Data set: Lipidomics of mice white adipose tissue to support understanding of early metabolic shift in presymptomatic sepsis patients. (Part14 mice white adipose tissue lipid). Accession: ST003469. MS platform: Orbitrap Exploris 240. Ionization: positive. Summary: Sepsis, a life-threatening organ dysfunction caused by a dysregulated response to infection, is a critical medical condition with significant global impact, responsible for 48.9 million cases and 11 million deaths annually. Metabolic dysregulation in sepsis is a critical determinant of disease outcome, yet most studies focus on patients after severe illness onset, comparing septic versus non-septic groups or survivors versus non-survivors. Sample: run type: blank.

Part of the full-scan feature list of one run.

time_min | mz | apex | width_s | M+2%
14.91 | 731.535 | 9.5e4 | 8 | -
14.91 | 615.487 | 9.2e4 | 30 | -
14.91 | 499.816 | 6.6e4 | 17 | -
14.91 | 425.365 | 5.5e4 | 41 | -
14.92 | 936.568 | 1.4e5 | 88 | -
14.92 | 720.874 | 1.2e5 | 11 | -
14.92 | 210.110 | 9.4e4 | 9 | -
14.92 | 391.284 | 6.9e4 | 9 | -
14.92 | 329.005 | 6.8e4 | 10 | -
14.92 | 719.540 | 6.1e4 | 3 | -
14.92 | 225.043 | 5.7e4 | 51 | -
14.92 | 226.180 | 5.7e4 | 15 | -
14.93 | 440.358 | 2.0e5 | 459 | -
14.93 | 536.165 | 1.4e5 | 9 | -
14.93 | 682.180 | 1.3e5 | 14 | -
14.93 | 608.385 | 1.3e5 | 7 | -
14.93 | 671.243 | 1.2e5 | 30 | -
14.93 | 587.366 | 1.2e5 | 18 | -
14.93 | 840.626 | 1.2e5 | 5 | -
14.93 | 743.633 | 1.2e5 | 6 | -
14.93 | 836.958 | 1.2e5 | 12 | -
14.93 | 782.577 | 1.0e5 | 10 | -
14.93 | 964.853 | 9.6e4 | 11 | -
14.93 | 617.466 | 9.0e4 | 12 | -
14.93 | 480.426 | 9.0e4 | 10 | -
14.93 | 557.445 | 8.8e4 | 35 | -
14.93 | 712.682 | 8.2e4 | 4 | -
14.93 | 300.202 | 8.1e4 | 5 | -
14.93 | 806.592 | 7.5e4 | 9 | -
14.93 | 598.222 | 7.2e4 | 146 | -
14.93 | 510.400 | 7.0e4 | 32 | -
14.93 | 319.284 | 6.8e4 | 6 | -
14.93 | 439.382 | 5.4e4 | 44 | -
14.94 | 203.086 | 2.2e5 | 17 | -
14.94 | 745.547 | 2.0e5 | 5 | -
14.94 | 558.422 | 1.8e5 | 433 | -
14.94 | 658.510 | 1.6e5 | 122 | -
14.94 | 832.505 | 1.4e5 | 12 | -
14.94 | 373.099 | 1.4e5 | 4 | -
14.94 | 749.550 | 1.4e5 | 6 | -
